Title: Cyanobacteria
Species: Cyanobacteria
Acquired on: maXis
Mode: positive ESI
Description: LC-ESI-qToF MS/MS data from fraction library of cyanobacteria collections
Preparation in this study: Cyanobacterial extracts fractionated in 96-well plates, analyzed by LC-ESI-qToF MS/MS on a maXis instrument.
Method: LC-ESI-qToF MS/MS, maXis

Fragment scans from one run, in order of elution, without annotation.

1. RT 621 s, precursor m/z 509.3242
507.804	56
507.327	100
476.285	29
439.296	41
414.754	30
333.959	31
306.895	30
254.284	66
158.964	32
122.101	39

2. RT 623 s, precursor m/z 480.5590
474.805	39
442.297	77
441.298	100
411.194	38
315.151	54
271.316	38
254.280	36
228.232	40
158.964	35
144.076	38

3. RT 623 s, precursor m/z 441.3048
439.297	57
438.234	100
416.990	57
373.824	61
347.095	64
333.250	65
262.911	69
189.016	56
171.141	68
158.961	58

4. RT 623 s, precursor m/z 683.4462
660.442	52
614.333	68
613.349	65
472.959	52
340.346	54
293.138	65
291.913	52
240.914	57
226.949	100
129.988	54

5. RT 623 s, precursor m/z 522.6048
522.598	100
520.346	25
520.308	21
519.575	27
455.384	20
388.843	23
357.420	25
320.861	24
270.320	20
184.888	29

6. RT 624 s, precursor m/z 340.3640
338.345	78
323.172	96
320.886	98
295.173	81
287.145	80
276.964	70
250.967	100
247.900	69
185.899	96
163.002	70

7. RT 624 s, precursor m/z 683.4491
647.444	87
613.386	68
431.770	83
427.010	70
346.799	73
340.343	80
305.158	97
226.951	100
184.120	72
107.964	67

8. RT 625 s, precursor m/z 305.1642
303.222	73
303.188	60
303.104	60
251.773	100
246.986	70
202.869	69

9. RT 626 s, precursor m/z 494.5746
460.804	49
455.322	40
437.249	42
428.296	42
415.270	42
395.230	41
362.927	51
226.949	67
220.929	38
158.966	100

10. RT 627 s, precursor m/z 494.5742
492.816	18
492.548	21
463.279	41
430.911	23
427.283	25
424.925	19
362.927	35
288.916	18
243.132	18
226.953	100

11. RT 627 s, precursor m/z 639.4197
621.117	84
569.320	95
503.919	98
375.212	84
293.228	84
283.261	91
259.082	95
175.148	84
163.084	100
150.123	86

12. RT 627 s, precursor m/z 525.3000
523.606	46
523.377	30
523.283	42
522.600	100
480.519	33
388.853	33
355.737	27
320.860	29
311.214	33
254.287	28

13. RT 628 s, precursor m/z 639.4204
607.372	96
570.346	100
569.309	87
369.875	62
358.338	66
311.282	61
226.951	81
198.964	76
161.046	70
158.958	59

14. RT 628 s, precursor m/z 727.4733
685.444	64
679.346	68
657.364	62
459.883	77
456.841	59
441.289	84
250.879	64
226.952	100
184.884	58
174.100	60

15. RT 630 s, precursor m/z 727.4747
692.963	63
686.440	59
685.428	100
591.439	59
544.682	70
430.922	62
388.845	86
287.148	66
283.742	58
252.877	62

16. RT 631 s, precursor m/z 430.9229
429.311	22
429.246	8
429.168	15
428.731	8
428.234	14
226.952	100
184.888	8
158.963	39
150.027	8
117.011	8

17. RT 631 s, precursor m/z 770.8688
744.808	20
701.384	24
634.873	21
566.886	22
498.897	29
430.910	29
362.926	31
226.952	100
158.962	32
123.101	17

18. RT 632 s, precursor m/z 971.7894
553.458	30
498.912	11
495.574	11
442.298	31
441.294	100
430.915	26
362.925	20
265.959	18
226.951	53
158.962	17

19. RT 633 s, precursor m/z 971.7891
835.847	13
554.458	15
553.458	24
495.558	15
442.303	12
441.292	100
430.914	16
362.927	20
226.948	42
158.962	13

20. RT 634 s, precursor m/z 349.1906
347.336	64
347.296	51
347.165	100
347.120	48
336.999	54
276.706	47
213.013	46
185.156	47
181.945	48
132.984	51

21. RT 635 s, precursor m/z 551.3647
519.816	43
481.260	100
467.900	36
450.787	35
441.299	41
416.868	54
287.152	42
268.302	35
241.279	39
197.971	35

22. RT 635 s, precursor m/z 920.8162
920.810	9
512.915	9
502.495	10
442.300	25
441.294	100
438.507	21
430.919	11
423.076	9
243.947	14
226.949	25

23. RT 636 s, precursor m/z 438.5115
435.185	78
399.984	92
376.327	89
371.161	100
368.965	92
368.747	84
298.369	81
264.932	76
149.027	89
130.004	76

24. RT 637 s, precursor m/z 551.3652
541.335	54
482.266	87
481.273	100
467.182	65
265.963	60
177.131	58
172.103	55
142.060	56
129.992	51
107.050	60

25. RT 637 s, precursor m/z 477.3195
475.289	60
475.133	59
474.198	98
414.300	57
396.263	53
326.350	57
256.265	100
228.231	81
133.095	54
122.097	54

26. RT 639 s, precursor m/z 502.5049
500.515	46
500.247	53
441.410	42
441.291	100
437.233	83
432.196	39
320.858	45
301.176	56
227.954	48
184.892	64

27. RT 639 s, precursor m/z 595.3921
592.636	76
553.451	59
525.288	100
391.885	58
388.852	88
347.177	56
226.960	60
184.115	59
173.082	99
158.959	97

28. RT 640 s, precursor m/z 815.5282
815.517	100
813.493	12
753.766	11
528.172	11
458.311	10
420.868	10
362.932	16
320.863	16
262.257	10
243.855	10

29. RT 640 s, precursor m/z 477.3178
459.275	80
442.272	56
441.288	73
404.378	56
269.869	51
266.886	51
256.264	98
242.287	50
228.228	100
172.176	55

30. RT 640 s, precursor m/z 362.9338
361.238	5
361.113	9
295.016	5
251.091	5
228.959	5
227.956	8
226.953	100
184.895	5
158.966	37
90.980	10

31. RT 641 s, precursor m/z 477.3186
475.293	26
475.135	32
466.873	24
398.990	24
353.226	31
312.323	25
256.259	100
228.232	26
185.075	24
158.964	24

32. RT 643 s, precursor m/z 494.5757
448.849	30
426.194	29
409.224	44
342.226	30
317.277	35
283.254	31
226.978	100
184.900	31
158.981	28
137.823	29

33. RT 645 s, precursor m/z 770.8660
767.533	24
702.865	27
634.877	38
566.883	29
500.910	33
498.901	25
469.936	23
430.919	31
362.924	81
226.950	100

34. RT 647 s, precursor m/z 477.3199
475.292	69
467.080	31
433.316	31
372.100	29
290.688	34
271.983	31
256.265	100
242.290	30
228.230	32
150.062	30

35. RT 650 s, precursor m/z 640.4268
612.883	65
571.438	67
570.396	65
444.865	67
332.827	64
311.293	64
303.127	65
283.258	100
282.883	65
226.954	100

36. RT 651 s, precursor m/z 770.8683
702.871	15
634.882	34
566.887	13
498.903	26
430.914	47
362.928	29
303.961	12
294.936	15
265.960	17
226.951	100

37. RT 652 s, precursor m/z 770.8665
767.527	18
702.865	18
634.880	21
566.883	26
500.917	15
498.902	69
430.915	35
294.945	15
226.951	100
158.966	32

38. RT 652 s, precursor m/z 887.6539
816.515	9
634.842	10
562.709	8
498.909	11
457.306	11
456.319	24
455.316	100
441.298	8
240.063	9
226.952	19

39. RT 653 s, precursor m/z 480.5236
478.321	17
477.769	15
477.306	14
442.301	24
441.297	100
358.159	11
256.261	23
228.230	26
227.749	12
184.069	11

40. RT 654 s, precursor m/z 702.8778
699.602	26
566.885	14
498.904	39
430.965	13
430.915	86
362.932	43
294.938	14
265.962	13
226.951	100
158.965	50

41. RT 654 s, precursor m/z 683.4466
681.412	56
614.353	59
613.344	81
388.847	43
380.919	42
362.916	51
347.182	48
295.954	42
265.960	43
226.948	100

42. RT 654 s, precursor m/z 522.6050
520.539	22
519.323	32
481.505	21
480.513	100
456.315	30
455.314	51
441.296	21
388.845	22
320.863	23
184.889	41

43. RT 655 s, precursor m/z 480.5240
478.158	13
442.296	35
441.294	100
256.264	36
255.287	13
243.947	14
228.232	24
225.137	13
214.255	16
127.151	20

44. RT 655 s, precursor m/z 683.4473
681.465	51
613.349	100
524.847	53
505.344	43
391.184	41
367.922	40
347.945	41
303.083	39
226.947	43
157.088	40

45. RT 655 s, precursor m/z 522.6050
522.598	95
503.304	29
480.515	79
455.308	100
442.306	34
354.918	28
320.860	36
271.317	26
252.873	25
184.887	28

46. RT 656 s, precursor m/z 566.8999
565.331	14
525.419	12
431.915	14
430.909	50
362.926	69
294.936	22
265.957	18
226.953	100
158.963	28
129.988	15

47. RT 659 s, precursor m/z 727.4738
725.475	77
725.434	69
702.811	46
659.557	45
524.828	58
484.985	44
332.258	45
320.860	100
252.873	95
226.953	80

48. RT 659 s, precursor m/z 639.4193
637.459	48
637.394	94
569.311	74
363.924	45
362.938	41
283.261	88
265.956	100
241.137	42
175.131	41
157.045	40

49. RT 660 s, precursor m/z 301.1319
299.352	57
299.252	67
299.214	90
299.111	64
278.861	62
269.205	59
257.159	58
245.112	61
199.054	67
184.886	100

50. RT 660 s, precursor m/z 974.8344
971.659	10
838.844	10
702.871	17
495.555	10
455.283	11
430.918	11
362.921	23
294.941	16
226.950	100
158.963	16

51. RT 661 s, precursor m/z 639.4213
569.305	96
409.243	70
402.938	68
362.927	100
255.236	75
229.964	78
228.963	71
226.950	96
186.086	71
156.076	87

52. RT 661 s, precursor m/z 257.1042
255.187	70
255.115	82
211.126	100
189.084	74
187.054	72
182.132	70
171.104	61

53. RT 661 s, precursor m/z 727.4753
725.482	71
725.423	74
685.320	52
592.824	59
524.865	51
524.817	61
294.158	53
252.877	100
226.948	62
184.886	50

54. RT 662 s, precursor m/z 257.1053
255.217	59
255.116	75
240.260	62
240.149	62
239.151	100
214.115	61
189.087	77
173.107	65

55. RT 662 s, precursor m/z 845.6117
843.504	66
718.858	41
574.215	41
341.045	37
277.146	40
265.960	70
243.942	38
243.110	44
226.951	100
131.976	38

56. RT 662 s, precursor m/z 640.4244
637.446	92
507.129	58
350.918	53
327.041	55
312.305	60
301.198	59
295.193	50
283.262	74
226.952	62
129.988	100

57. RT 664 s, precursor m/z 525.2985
523.589	46
522.597	100
480.508	25
464.519	23
456.358	23
455.313	46
389.863	24
388.848	31
320.865	27
184.889	62

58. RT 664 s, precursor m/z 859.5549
857.530	34
609.839	36
592.813	41
494.557	49
441.296	57
440.516	33
438.499	73
437.197	32
226.952	100
158.961	51

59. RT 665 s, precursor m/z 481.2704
479.498	23
478.452	20
478.346	17
442.413	46
441.410	100
440.311	18
434.882	18
347.289	18
187.102	19
146.002	19

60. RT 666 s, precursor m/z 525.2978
523.735	34
522.734	100
518.476	18
456.949	20
455.433	17
388.950	16
307.031	13
284.332	13
227.003	17
219.196	13
